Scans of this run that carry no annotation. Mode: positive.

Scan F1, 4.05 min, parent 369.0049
m/z 149.135:5332 / 243.935:5469 / 247.933:7202 / 271.931:10000 / 297.990:7065 / 307.005:5732 / 326.925:6533 / 329.012:7202 / 348.998:6665 / 350.006:7734

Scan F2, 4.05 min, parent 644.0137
m/z 230.915:629 / 531.996:729 / 538.021:695 / 594.873:629 / 602.025:1821 / 641.006:4355 / 641.234:679 / 641.504:2185 / 642.335:795 / 644.013:10000

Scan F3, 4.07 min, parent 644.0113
m/z 155.035:419 / 287.946:518 / 311.943:456 / 518.005:888 / 582.013:580 / 602.017:1886 / 641.006:4746 / 641.222:444 / 641.489:1615 / 644.007:10000

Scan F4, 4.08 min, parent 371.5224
m/z 247.937:5903 / 285.955:4426 / 298.000:3770 / 307.998:3606 / 318.000:3196 / 339.007:4263 / 349.008:10000 / 353.956:4180 / 358.026:4099 / 360.011:6641

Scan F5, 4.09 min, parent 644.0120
m/z 334.202:222 / 371.929:222 / 533.061:295 / 567.205:288 / 602.031:687 / 622.039:355 / 637.973:473 / 641.004:2947 / 641.501:864 / 644.011:10000

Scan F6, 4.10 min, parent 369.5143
m/z 230.035:6450 / 246.922:10000 / 310.911:7417 / 310.940:9355 / 311.202:6772 / 329.000:6128 / 349.003:9033 / 350.004:5806 / 358.017:5806 / 360.009:7256

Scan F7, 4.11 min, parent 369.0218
m/z 246.922:8623 / 247.930:7241 / 313.939:7930 / 318.734:6206 / 319.001:7412 / 322.279:6377 / 338.997:6724 / 349.007:7588 / 358.013:10000 / 360.010:8794

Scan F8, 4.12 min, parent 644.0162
m/z 329.983:410 / 341.914:362 / 518.342:410 / 576.964:515 / 602.017:1935 / 614.957:410 / 641.005:2737 / 641.518:505 / 641.996:429 / 644.010:10000

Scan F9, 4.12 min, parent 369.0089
m/z 138.985:7778 / 212.914:7222 / 244.919:7778 / 247.933:7778 / 271.936:8149 / 329.003:9072 / 338.735:9814 / 345.027:7964 / 349.014:9258 / 349.932:10000

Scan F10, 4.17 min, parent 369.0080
m/z 247.931:10000 / 277.984:2952 / 328.656:3196 / 331.964:4099 / 338.003:4016 / 339.008:5903 / 339.225:3362 / 347.999:5000 / 350.016:3936 / 358.016:7295

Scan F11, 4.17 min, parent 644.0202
m/z 136.009:1054 / 159.015:1118 / 259.919:1150 / 353.702:1054 / 499.939:1150 / 602.028:1470 / 614.056:1086 / 641.004:10000 / 641.517:1757 / 642.007:1470

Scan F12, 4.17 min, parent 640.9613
m/z 134.925:2280 / 254.931:2164 / 288.998:1989 / 324.933:1871 / 414.922:2456 / 518.000:3333 / 540.021:2925 / 546.011:2222 / 582.049:2573 / 602.020:10000

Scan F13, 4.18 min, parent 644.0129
m/z 93.069:696 / 250.944:739 / 330.938:782 / 352.993:696 / 523.011:826 / 533.900:826 / 555.500:717 / 602.014:2610 / 640.992:1848 / 644.011:10000

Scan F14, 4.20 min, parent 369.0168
m/z 110.975:3999 / 228.985:4587 / 247.932:7529 / 293.923:4587 / 313.942:5059 / 317.999:6353 / 338.000:4236 / 338.733:10000 / 349.007:7881 / 360.009:5527

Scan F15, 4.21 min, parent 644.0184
m/z 262.952:432 / 265.949:502 / 331.950:516 / 465.990:558 / 588.407:460 / 602.026:1102 / 603.024:851 / 641.005:3459 / 641.497:516 / 644.016:10000

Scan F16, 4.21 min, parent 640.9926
m/z 90.052:5137 / 212.924:4861 / 309.883:4443 / 317.899:5000 / 551.108:4722 / 573.898:5693 / 602.014:5415 / 602.050:5137 / 636.366:5693 / 640.998:10000

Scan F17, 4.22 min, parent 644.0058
m/z 182.978:434 / 307.096:413 / 409.909:466 / 602.015:487 / 622.051:562 / 641.005:2500 / 641.308:572 / 641.516:572 / 642.014:519 / 644.013:10000

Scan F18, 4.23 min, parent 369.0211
m/z 212.916:10000 / 245.938:6885 / 247.936:5903 / 252.932:5903 / 265.946:8853 / 288.985:5244 / 331.953:5410 / 339.004:6885 / 339.224:5083 / 358.006:5244

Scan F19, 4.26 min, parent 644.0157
m/z 328.002:997 / 410.358:460 / 569.640:660 / 601.779:475 / 602.024:1871 / 603.019:629 / 632.011:491 / 641.002:1472 / 641.505:706 / 644.014:10000

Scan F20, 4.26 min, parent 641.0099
m/z 191.021:3224 / 274.929:3666 / 290.931:3334 / 379.021:4225 / 393.987:4335 / 492.599:5669 / 518.004:3666 / 540.013:4890 / 602.026:10000 / 638.422:4225

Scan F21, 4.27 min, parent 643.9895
m/z 334.955:1025 / 397.917:961 / 513.532:1281 / 582.058:1058 / 587.906:1089 / 602.022:2370 / 622.038:1218 / 641.001:10000 / 641.442:1601 / 641.511:2178

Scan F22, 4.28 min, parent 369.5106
m/z 156.998:6582 / 162.995:6709 / 247.929:10000 / 309.685:6709 / 348.008:7974 / 349.002:9116 / 350.008:6963 / 355.953:6709 / 358.009:7217 / 360.015:8608

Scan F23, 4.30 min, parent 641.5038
m/z 245.934:2279 / 254.924:2719 / 298.118:2646 / 405.203:2425 / 412.855:2204 / 498.005:2646 / 540.010:2573 / 602.023:7496 / 622.024:2204 / 641.505:10000

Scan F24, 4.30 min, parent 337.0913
m/z 139.018:8004 / 212.910:8004 / 224.938:8287 / 266.856:10000 / 271.925:8861 / 285.064:8004 / 290.891:7144 / 303.306:8004 / 318.952:10000 / 335.219:8287

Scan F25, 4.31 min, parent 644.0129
m/z 393.983:266 / 466.017:243 / 541.099:266 / 582.019:274 / 602.018:890 / 633.773:228 / 641.005:1505 / 641.467:243 / 641.512:1148 / 644.010:10000

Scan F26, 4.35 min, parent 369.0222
m/z 243.937:5000 / 247.935:5000 / 248.113:6411 / 297.991:6025 / 308.947:4871 / 330.390:4871 / 335.401:5127 / 350.007:5386 / 353.349:5000 / 360.012:10000

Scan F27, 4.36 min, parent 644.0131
m/z 140.082:303 / 331.965:284 / 343.009:323 / 551.467:381 / 582.013:294 / 602.021:1096 / 617.971:333 / 641.012:1576 / 641.502:949 / 644.008:10000

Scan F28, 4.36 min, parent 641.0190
m/z 318.901:2678 / 383.966:2678 / 466.507:3305 / 499.983:2768 / 540.006:5000 / 595.037:3572 / 602.024:10000 / 611.053:2768 / 617.976:2768 / 622.044:2768

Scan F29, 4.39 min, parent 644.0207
m/z 114.917:487 / 288.965:542 / 370.315:445 / 602.029:1669 / 603.032:501 / 622.039:501 / 640.932:612 / 641.003:2852 / 641.495:1113 / 644.013:10000

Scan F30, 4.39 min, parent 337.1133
m/z 120.993:7429 / 182.010:6285 / 242.922:8856 / 260.979:8856 / 294.923:7140 / 296.184:10000 / 306.973:6285 / 314.930:8856 / 315.392:8001 / 331.185:8001

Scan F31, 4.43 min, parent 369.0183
m/z 238.937:2361 / 247.933:2732 / 294.951:2795 / 330.000:2299 / 338.690:2236 / 339.013:2610 / 348.010:2671 / 349.001:10000 / 358.009:8384 / 360.012:4534

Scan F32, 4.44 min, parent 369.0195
m/z 212.917:4885 / 243.944:8296 / 247.931:10000 / 254.927:5112 / 255.960:4658 / 329.732:4885 / 338.001:4658 / 349.003:7842 / 358.005:9546 / 360.012:5796

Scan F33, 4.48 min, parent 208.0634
m/z 102.971:1589 / 107.002:2318 / 125.987:1920 / 162.004:3311 / 167.073:2119 / 176.113:1655 / 184.113:5229 / 197.021:1920 / 197.060:6489 / 208.063:10000

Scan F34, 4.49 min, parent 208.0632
m/z 125.983:6055 / 151.068:10000 / 155.010:5791 / 160.922:8945 / 160.993:5791 / 166.093:6055 / 184.113:6313 / 186.071:6841 / 199.058:6055 / 208.062:7368

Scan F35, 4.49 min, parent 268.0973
m/z 117.001:331 / 162.028:381 / 168.078:447 / 184.110:3013 / 185.119:364 / 212.113:1606 / 244.922:745 / 250.216:348 / 262.061:397 / 268.094:10000

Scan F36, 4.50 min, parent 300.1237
m/z 184.114:1287 / 212.109:1257 / 268.097:10000 / 269.100:1316 / 270.068:281 / 286.111:626 / 300.126:409

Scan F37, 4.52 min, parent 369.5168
m/z 84.958:6250 / 134.005:6250 / 139.092:7500 / 204.882:6250 / 228.979:7144 / 247.929:9644 / 338.698:10000 / 338.998:6431 / 348.729:9106 / 351.013:6250

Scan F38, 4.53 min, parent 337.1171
m/z 129.056:6364 / 136.008:7500 / 183.844:5226 / 185.129:5451 / 186.917:4772 / 213.968:5000 / 248.011:5000 / 259.189:10000 / 335.117:7044 / 335.183:5000

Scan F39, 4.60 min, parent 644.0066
m/z 204.026:335 / 305.075:367 / 548.975:335 / 576.940:346 / 602.029:1373 / 641.014:1525 / 641.510:1092 / 642.018:346 / 642.488:346 / 644.009:10000

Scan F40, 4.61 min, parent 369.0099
m/z 212.914:3774 / 229.926:4717 / 243.942:5376 / 247.933:6602 / 248.919:3584 / 326.955:4622 / 348.003:4341 / 348.427:4058 / 349.005:10000 / 356.908:4529

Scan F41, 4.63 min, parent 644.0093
m/z 168.973:345 / 215.088:345 / 387.006:355 / 571.597:517 / 602.025:841 / 640.039:476 / 641.003:1510 / 641.512:1216 / 642.018:425 / 644.011:10000

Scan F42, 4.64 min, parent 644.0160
m/z 247.929:491 / 371.974:467 / 583.136:596 / 602.017:643 / 622.014:549 / 624.368:479 / 641.006:2290 / 641.498:1519 / 641.997:759 / 644.008:10000

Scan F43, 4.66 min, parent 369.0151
m/z 191.121:4675 / 201.969:5713 / 226.920:4546 / 247.936:6885 / 269.951:4546 / 271.928:5322 / 293.958:5713 / 348.739:5845 / 348.777:5322 / 349.001:10000

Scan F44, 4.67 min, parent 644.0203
m/z 169.985:2482 / 247.929:2340 / 313.892:2624 / 317.073:2410 / 390.932:2340 / 455.991:2694 / 539.010:2340 / 602.021:10000 / 640.997:6592 / 641.504:6736

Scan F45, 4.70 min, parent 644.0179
m/z 130.077:299 / 313.277:252 / 518.010:393 / 542.757:236 / 602.009:401 / 622.017:307 / 639.972:314 / 641.006:1273 / 641.511:983 / 644.010:10000

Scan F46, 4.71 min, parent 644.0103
m/z 155.019:497 / 277.064:441 / 348.974:510 / 422.944:441 / 503.907:441 / 602.023:1669 / 618.050:455 / 640.991:1504 / 641.954:469 / 644.010:10000

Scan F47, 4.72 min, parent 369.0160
m/z 84.965:5269 / 185.953:7163 / 232.922:5269 / 247.935:10000 / 267.991:5542 / 335.128:4595 / 346.688:5137 / 349.005:4729 / 351.115:7026 / 360.007:5542

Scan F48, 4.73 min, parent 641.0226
m/z 253.876:2809 / 329.007:3142 / 342.319:2728 / 441.189:2644 / 510.849:2644 / 552.941:3388 / 565.982:3553 / 574.955:3637 / 602.024:10000 / 603.018:2809

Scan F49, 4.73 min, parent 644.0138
m/z 315.949:499 / 346.296:484 / 480.845:440 / 546.430:513 / 602.027:821 / 604.974:454 / 640.849:469 / 641.007:1744 / 641.505:983 / 644.013:10000

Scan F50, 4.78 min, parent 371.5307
m/z 138.988:3105 / 212.919:4546 / 247.935:10000 / 338.007:4167 / 341.003:4092 / 349.005:4924 / 355.278:3257 / 358.003:4773 / 369.021:4470 / 369.237:3257

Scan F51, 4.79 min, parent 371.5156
m/z 243.946:3567 / 247.933:10000 / 287.943:3120 / 291.934:2930 / 311.943:3313 / 313.940:5161 / 336.997:3313 / 339.003:3057 / 350.004:2930 / 360.011:6050

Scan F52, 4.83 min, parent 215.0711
m/z 149.940:1775 / 151.934:2072 / 184.112:3550 / 190.000:3196 / 197.004:2072 / 199.847:1775 / 204.066:1893 / 206.072:2839 / 212.106:4082 / 215.070:10000

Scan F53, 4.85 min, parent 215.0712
m/z 103.008:475 / 121.016:707 / 184.112:3601 / 203.784:443 / 204.062:602 / 206.063:1436 / 212.109:4097 / 213.069:549 / 213.111:517 / 215.071:10000

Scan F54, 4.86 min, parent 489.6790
m/z 268.097:5327 / 269.100:913 / 298.076:1151 / 314.087:913 / 316.086:1903 / 328.103:2443 / 333.114:2137 / 334.098:1992 / 342.118:5859 / 489.679:10000

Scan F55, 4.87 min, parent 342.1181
m/z 184.114:1803 / 212.107:851 / 268.098:9727 / 269.097:1641 / 314.085:2166 / 316.083:2068 / 328.104:2211 / 333.113:2786 / 334.097:2028 / 342.118:10000

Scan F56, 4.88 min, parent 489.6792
m/z 212.107:672 / 268.097:4182 / 298.076:880 / 314.088:731 / 316.086:1450 / 328.103:2213 / 333.114:1975 / 334.096:1442 / 342.118:5493 / 489.679:10000

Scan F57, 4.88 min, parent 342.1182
m/z 184.111:1659 / 268.097:4702 / 269.102:1650 / 314.082:1179 / 316.085:1879 / 328.105:1611 / 329.106:991 / 333.115:2043 / 334.096:2477 / 342.118:10000

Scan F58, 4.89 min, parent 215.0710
m/z 139.031:424 / 184.114:2177 / 185.117:468 / 190.050:870 / 195.059:794 / 204.067:881 / 206.069:707 / 212.100:990 / 213.071:1208 / 215.071:10000

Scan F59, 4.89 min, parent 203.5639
m/z 79.051:2793 / 116.978:3677 / 144.001:3235 / 150.936:2942 / 183.099:3235 / 184.108:10000 / 190.050:5000 / 198.961:2354

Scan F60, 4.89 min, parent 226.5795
m/z 103.006:776 / 184.113:3572 / 190.046:816 / 194.819:714 / 203.939:714 / 204.053:1000 / 212.112:796 / 215.071:10000 / 216.067:776 / 224.078:2062

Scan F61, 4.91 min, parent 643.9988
m/z 254.929:1044 / 268.097:683 / 329.209:626 / 336.123:10000 / 413.369:664 / 455.195:873 / 602.022:2429 / 640.996:2220 / 641.498:645 / 644.005:4858

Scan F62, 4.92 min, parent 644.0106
m/z 317.072:318 / 336.120:2009 / 539.493:355 / 566.433:374 / 602.025:523 / 605.627:346 / 622.055:327 / 635.979:355 / 641.002:1664 / 644.009:10000

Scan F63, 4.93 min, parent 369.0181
m/z 120.978:4465 / 245.938:5923 / 247.936:8154 / 271.933:5728 / 348.017:5244 / 349.005:7866 / 353.960:4854 / 357.033:4465 / 358.008:10000 / 360.004:4563

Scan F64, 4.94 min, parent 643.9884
m/z 245.944:2453 / 264.847:1887 / 286.947:2642 / 291.932:2013 / 336.085:2264 / 336.124:5158 / 443.468:2516 / 597.949:2076 / 602.021:4971 / 641.002:10000

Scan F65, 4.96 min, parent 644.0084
m/z 157.049:314 / 336.117:456 / 416.973:323 / 595.901:428 / 602.023:789 / 603.022:371 / 622.049:551 / 641.005:1083 / 641.522:1008 / 644.011:10000

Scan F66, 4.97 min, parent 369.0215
m/z 120.978:10000 / 208.933:7710 / 243.937:8335 / 247.932:9585 / 252.935:6875 / 284.200:7710 / 299.067:9375 / 328.731:7290 / 348.760:7290 / 369.023:8125

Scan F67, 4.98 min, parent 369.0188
m/z 247.933:3921 / 274.934:3359 / 301.916:2639 / 320.003:3279 / 329.008:2881 / 337.996:2639 / 348.009:4561 / 348.712:2720 / 349.007:10000 / 360.014:4399

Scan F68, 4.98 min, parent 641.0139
m/z 195.020:3110 / 415.973:4111 / 498.742:3667 / 562.012:3999 / 565.963:3999 / 586.045:3110 / 602.020:9556 / 613.875:4111 / 622.026:4778 / 641.021:10000

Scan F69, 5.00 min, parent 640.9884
m/z 169.004:2793 / 179.002:2703 / 210.031:2612 / 246.000:4504 / 497.563:2974 / 579.561:3154 / 582.010:3965 / 602.023:10000 / 602.128:3064 / 624.588:2703

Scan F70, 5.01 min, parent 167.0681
m/z 84.958:10000 / 102.970:2590 / 120.982:1399 / 125.976:1012 / 143.998:4434 / 155.049:833 / 158.973:1071 / 162.005:3066 / 165.025:1250 / 167.070:2322

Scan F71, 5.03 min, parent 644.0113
m/z 229.961:635 / 295.001:1035 / 341.027:682 / 489.054:706 / 582.962:706 / 598.013:894 / 603.048:941 / 622.034:659 / 641.002:1506 / 644.009:10000

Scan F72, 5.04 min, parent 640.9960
m/z 83.021:1919 / 159.010:1919 / 201.983:1860 / 295.950:1744 / 390.986:1802 / 399.090:1976 / 423.125:1686 / 602.018:3140 / 613.137:1802 / 641.001:10000

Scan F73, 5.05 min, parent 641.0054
m/z 310.137:1832 / 416.936:1832 / 530.826:1633 / 562.318:1633 / 579.462:2030 / 584.001:1732 / 602.021:4604 / 622.967:1732 / 631.004:2722 / 641.003:10000

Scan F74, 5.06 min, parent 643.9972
m/z 206.945:430 / 254.941:460 / 271.189:430 / 478.949:445 / 602.023:623 / 609.216:623 / 622.945:623 / 640.999:1736 / 641.515:549 / 644.006:10000

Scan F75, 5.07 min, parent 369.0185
m/z 229.928:6914 / 245.933:6030 / 247.930:7939 / 297.995:6323 / 308.992:6470 / 329.854:5146 / 331.944:6470 / 348.011:8677 / 349.006:10000 / 369.019:7939

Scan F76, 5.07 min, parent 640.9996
m/z 120.083:1459 / 265.952:1459 / 290.919:1245 / 535.868:1288 / 537.813:1288 / 538.011:1373 / 559.162:1588 / 582.035:1373 / 602.019:1503 / 641.006:10000

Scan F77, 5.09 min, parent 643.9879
m/z 270.853:3689 / 280.953:3689 / 315.196:3011 / 455.044:2912 / 530.954:3108 / 582.020:5437 / 602.028:10000 / 603.041:3108 / 622.020:3982 / 641.007:8838

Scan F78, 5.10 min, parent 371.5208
m/z 247.938:3882 / 251.929:3027 / 254.923:2896 / 276.087:3223 / 310.010:2632 / 348.003:2698 / 348.400:3750 / 348.697:2632 / 349.003:10000 / 360.016:7041

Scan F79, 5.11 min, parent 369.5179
m/z 206.936:2244 / 247.933:2146 / 265.945:1757 / 317.996:2390 / 329.003:2634 / 330.064:2097 / 338.998:2048 / 348.012:1951 / 349.008:10000 / 360.006:3416

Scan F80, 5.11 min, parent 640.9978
m/z 176.016:4753 / 254.930:5083 / 351.862:4426 / 448.511:4753 / 524.030:4753 / 527.511:4590 / 542.004:5244 / 562.017:5083 / 582.013:8198 / 640.994:10000

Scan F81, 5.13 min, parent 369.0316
m/z 140.984:5537 / 150.174:10000 / 169.966:5386 / 247.927:6924 / 297.990:7075 / 306.993:5845 / 338.732:5537 / 341.825:5537 / 350.005:5386 / 358.043:7383

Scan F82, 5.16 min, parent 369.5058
m/z 232.926:4180 / 247.934:10000 / 269.947:3362 / 297.994:3606 / 311.948:6392 / 329.287:3362 / 339.225:4099 / 349.005:5166 / 358.153:3196 / 360.010:4509

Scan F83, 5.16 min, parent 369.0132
m/z 212.926:4761 / 247.935:4365 / 307.997:4207 / 331.215:3650 / 338.289:3413 / 340.005:7300 / 348.012:3809 / 349.004:10000 / 355.954:5479 / 358.006:5000

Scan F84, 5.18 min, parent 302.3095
m/z 111.081:615 / 148.897:615 / 149.009:615 / 224.932:1169 / 252.950:615 / 255.217:646 / 280.017:800 / 284.292:831 / 284.315:1169 / 302.305:10000

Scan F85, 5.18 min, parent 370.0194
m/z 186.982:4939 / 212.917:10000 / 245.960:6172 / 269.934:5063 / 289.938:5186 / 297.993:6050 / 306.145:4692 / 349.005:5430 / 358.012:9014 / 360.009:5928

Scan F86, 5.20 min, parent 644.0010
m/z 301.094:4287 / 376.159:4048 / 425.284:4048 / 484.773:4168 / 524.887:3929 / 542.007:4048 / 602.020:10000 / 602.066:4048 / 603.020:4403 / 603.959:5239

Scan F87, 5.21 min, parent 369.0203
m/z 194.928:6128 / 206.970:5967 / 243.939:5483 / 246.926:7744 / 247.933:10000 / 254.928:6289 / 269.927:6611 / 274.930:5483 / 286.974:5967 / 349.000:6772

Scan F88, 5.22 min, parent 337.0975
m/z 169.901:3442 / 229.112:3605 / 233.118:3932 / 254.126:4589 / 291.026:4262 / 293.068:3769 / 296.121:4916 / 330.929:3769 / 331.224:10000 / 335.158:3605

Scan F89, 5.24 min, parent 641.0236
m/z 202.084:4771 / 242.936:4925 / 295.011:4462 / 327.006:4925 / 458.043:4616 / 516.851:4308 / 545.786:4925 / 602.022:10000 / 605.336:4616 / 620.502:5079

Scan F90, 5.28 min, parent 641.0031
m/z 222.900:2900 / 351.962:3000 / 409.232:3401 / 433.949:3201 / 505.000:2700 / 576.596:2900 / 587.091:4199 / 602.026:8599 / 603.030:3201 / 641.005:10000

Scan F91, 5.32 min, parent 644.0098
m/z 243.026:961 / 367.913:932 / 472.123:1074 / 476.929:961 / 499.230:904 / 602.021:1694 / 602.987:819 / 640.998:1328 / 641.513:989 / 644.013:10000

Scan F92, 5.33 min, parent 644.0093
m/z 189.099:638 / 320.876:706 / 343.012:684 / 479.377:684 / 552.471:980 / 598.847:706 / 602.037:865 / 641.003:1071 / 642.008:1048 / 644.013:10000

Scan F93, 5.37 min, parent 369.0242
m/z 236.980:4023 / 243.940:4138 / 247.931:5518 / 268.263:5747 / 289.897:4482 / 308.986:4597 / 317.204:4712 / 338.995:6323 / 348.991:10000 / 358.003:5059

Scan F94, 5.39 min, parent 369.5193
m/z 245.939:5244 / 247.932:8535 / 271.931:10000 / 302.087:4146 / 329.959:4268 / 331.954:4023 / 346.223:5000 / 348.005:7441 / 349.008:5610 / 350.014:6343

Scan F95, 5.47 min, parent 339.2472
m/z 120.978:675 / 178.056:675 / 223.037:675 / 229.943:981 / 275.053:675 / 288.959:889 / 295.057:1043 / 296.059:767 / 309.288:767 / 337.104:10000

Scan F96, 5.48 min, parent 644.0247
m/z 312.028:2460 / 317.064:2937 / 357.847:3492 / 419.040:2460 / 446.139:2698 / 497.992:3492 / 590.566:2857 / 602.002:5954 / 641.008:10000 / 641.992:3968

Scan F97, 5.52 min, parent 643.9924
m/z 77.024:7311 / 152.934:5385 / 195.062:6541 / 207.005:6541 / 252.040:5578 / 317.071:10000 / 529.177:8080 / 544.790:6154 / 609.953:6541 / 641.011:9618

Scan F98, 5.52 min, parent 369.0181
m/z 111.122:5967 / 229.918:10000 / 265.948:8711 / 268.263:6450 / 270.949:6934 / 297.708:7417 / 313.949:9355 / 331.957:7256 / 349.008:8872 / 358.007:8066

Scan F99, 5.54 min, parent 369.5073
m/z 95.017:3301 / 229.920:4800 / 247.935:6201 / 271.941:5000 / 285.952:3401 / 309.955:3601 / 318.991:3701 / 339.005:3501 / 349.005:10000 / 358.011:6899

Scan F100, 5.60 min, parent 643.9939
m/z 169.021:1919 / 180.971:1744 / 317.062:2326 / 397.901:2268 / 435.985:1977 / 495.117:2383 / 595.015:1860 / 616.873:2209 / 641.005:10000 / 641.502:3313

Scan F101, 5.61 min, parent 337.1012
m/z 139.039:468 / 163.087:551 / 232.962:606 / 274.988:579 / 292.091:661 / 294.916:551 / 302.899:634 / 318.950:523 / 335.240:551 / 337.106:10000

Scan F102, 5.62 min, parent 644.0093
m/z 145.032:674 / 206.863:916 / 483.034:723 / 562.001:964 / 594.055:699 / 602.032:1036 / 608.903:1108 / 610.036:723 / 640.997:1060 / 644.008:10000

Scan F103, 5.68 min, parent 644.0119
m/z 207.011:372 / 281.043:456 / 317.060:660 / 423.447:480 / 538.676:420 / 557.249:420 / 602.012:612 / 641.001:2365 / 641.503:540 / 644.010:10000

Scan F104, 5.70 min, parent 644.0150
m/z 140.049:1473 / 207.003:793 / 218.949:935 / 303.083:906 / 337.114:1190 / 352.903:793 / 517.839:850 / 641.005:1841 / 642.025:906 / 644.011:10000

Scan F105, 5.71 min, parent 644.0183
m/z 184.952:806 / 213.041:784 / 317.065:1152 / 393.964:760 / 456.855:668 / 518.610:692 / 579.124:645 / 641.017:945 / 641.506:1245 / 644.010:10000

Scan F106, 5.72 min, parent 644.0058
m/z 188.919:377 / 281.049:753 / 295.003:510 / 317.067:826 / 500.494:389 / 522.031:425 / 579.970:389 / 640.994:1689 / 641.507:620 / 644.012:10000

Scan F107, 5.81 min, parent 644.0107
m/z 133.102:706 / 166.956:706 / 274.091:729 / 286.918:684 / 416.969:797 / 565.062:911 / 582.947:729 / 602.031:1252 / 641.000:911 / 644.012:10000

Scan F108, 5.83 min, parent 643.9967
m/z 98.985:3552 / 257.074:3552 / 266.035:3815 / 284.053:4474 / 520.878:3683 / 562.000:5261 / 604.045:3815 / 619.211:4735 / 622.043:7891 / 641.014:10000

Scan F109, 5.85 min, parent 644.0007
m/z 207.003:798 / 238.972:654 / 317.072:1514 / 333.966:675 / 428.015:695 / 515.814:777 / 602.025:777 / 641.005:1043 / 641.505:1063 / 644.009:10000

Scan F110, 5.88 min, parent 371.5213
m/z 136.972:5371 / 246.921:3982 / 247.938:10000 / 277.288:4814 / 294.886:4353 / 319.073:4075 / 338.351:4443 / 349.001:4260 / 354.004:4167 / 358.009:4629

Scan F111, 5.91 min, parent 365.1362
m/z 90.977:651 / 94.072:771 / 173.096:819 / 190.180:699 / 226.954:651 / 247.926:651 / 341.034:1060 / 342.404:674 / 349.195:674 / 365.140:10000

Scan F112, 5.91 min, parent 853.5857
m/z 86.095:1083 / 331.982:1051 / 378.025:1019 / 414.206:1051 / 622.015:1019 / 652.890:1083 / 790.457:1019 / 844.637:988 / 851.337:1115 / 853.592:10000

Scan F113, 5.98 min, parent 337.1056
m/z 84.957:522 / 194.021:450 / 200.955:414 / 242.013:540 / 250.887:486 / 276.095:629 / 289.023:737 / 306.228:684 / 335.160:522 / 337.104:10000

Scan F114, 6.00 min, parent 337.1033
m/z 154.893:859 / 161.030:555 / 232.064:631 / 240.908:732 / 246.904:934 / 269.075:757 / 290.887:631 / 296.924:707 / 304.051:682 / 337.102:10000

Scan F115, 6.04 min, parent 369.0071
m/z 97.065:6270 / 247.931:8208 / 306.918:7017 / 309.952:5820 / 341.175:7017 / 349.011:10000 / 357.234:7314 / 358.005:7461 / 360.008:8804 / 367.264:7017

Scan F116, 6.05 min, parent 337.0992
m/z 137.009:10000 / 159.010:8332 / 191.142:9665 / 199.075:9329 / 247.935:7330 / 248.846:6999 / 263.191:7665 / 284.101:10000 / 307.084:7996 / 335.221:8332

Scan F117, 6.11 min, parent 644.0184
m/z 102.973:658 / 181.022:658 / 252.273:710 / 365.141:1027 / 424.847:684 / 549.423:684 / 562.018:869 / 562.439:869 / 640.998:1289 / 644.011:10000

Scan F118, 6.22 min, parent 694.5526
m/z 195.033:915 / 312.130:978 / 326.308:1766 / 337.074:1104 / 394.366:1010 / 513.717:947 / 534.504:1262 / 552.538:10000 / 553.538:6245 / 624.779:915

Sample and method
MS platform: impact
Preparation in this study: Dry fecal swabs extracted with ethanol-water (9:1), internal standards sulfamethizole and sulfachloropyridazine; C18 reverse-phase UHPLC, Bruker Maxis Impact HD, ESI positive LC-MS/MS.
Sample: run type: standard; method: C18 reverse phase, ESI positive, Maxis Impact HD
Study: Malawi Legume Study
